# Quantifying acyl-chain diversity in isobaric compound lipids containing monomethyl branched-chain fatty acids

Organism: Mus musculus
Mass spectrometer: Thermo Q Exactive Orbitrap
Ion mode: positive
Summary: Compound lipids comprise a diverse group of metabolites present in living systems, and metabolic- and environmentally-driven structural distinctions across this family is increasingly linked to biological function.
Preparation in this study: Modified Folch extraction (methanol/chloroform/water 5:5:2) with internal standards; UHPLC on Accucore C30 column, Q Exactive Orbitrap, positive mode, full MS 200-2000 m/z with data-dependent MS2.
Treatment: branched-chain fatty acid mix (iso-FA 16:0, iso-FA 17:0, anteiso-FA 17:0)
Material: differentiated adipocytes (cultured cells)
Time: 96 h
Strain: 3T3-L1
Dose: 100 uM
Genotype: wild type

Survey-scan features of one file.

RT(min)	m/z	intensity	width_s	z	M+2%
1.03	429.240	1.3e6	3	1	-
1.08	808.739	3.4e6	3	1	-
1.08	818.723	3.4e6	3	1	-
1.08	862.785	2.8e6	4	1	-
1.08	774.600	2.8e6	3	1	12
1.08	878.815	2.8e6	4	1	22
1.08	788.616	2.7e6	3	1	13
1.08	792.707	2.5e6	3	1	-
1.08	874.785	2.5e6	4	1	-
1.08	864.800	2.4e6	4	1	26
1.08	718.538	2.1e6	3	1	-
1.08	806.723	2.0e6	3	1	-
1.08	786.601	1.9e6	3	1	-
1.08	730.538	1.9e6	3	1	-
1.08	796.737	1.8e6	3	1	12
1.08	565.567	1.6e6	3	1	8
1.08	810.753	1.6e6	3	1	16
1.08	537.536	1.5e6	3	1	-
1.08	520.509	1.5e6	3	1	-
1.08	720.553	1.3e6	3	1	11
1.08	703.575	1.2e6	3	1	12
1.08	782.569	1.2e6	3	1	-
1.08	890.817	1.2e6	4	1	-
1.08	860.770	1.1e6	4	1	-
1.08	772.585	1.1e6	3	1	-
1.08	904.832	1.1e6	4	1	-
1.08	832.739	9.7e5	3	1	-
1.08	780.707	9.6e5	3	1	-
1.08	744.554	9.5e5	3	1	-
1.08	706.538	9.1e5	3	1	-
1.08	766.691	8.8e5	3	1	-
1.08	825.694	8.6e5	3	1	-
1.08	902.817	8.4e5	4	1	-
1.08	406.253	8.3e5	4	1	-
1.08	827.709	8.1e5	4	1	-
1.08	549.487	8.0e5	3	1	-
1.08	810.600	7.9e5	3	1	-
1.08	784.584	7.8e5	3	1	-
1.08	892.832	7.0e5	6	1	-
1.08	590.426	6.8e5	3	1	-
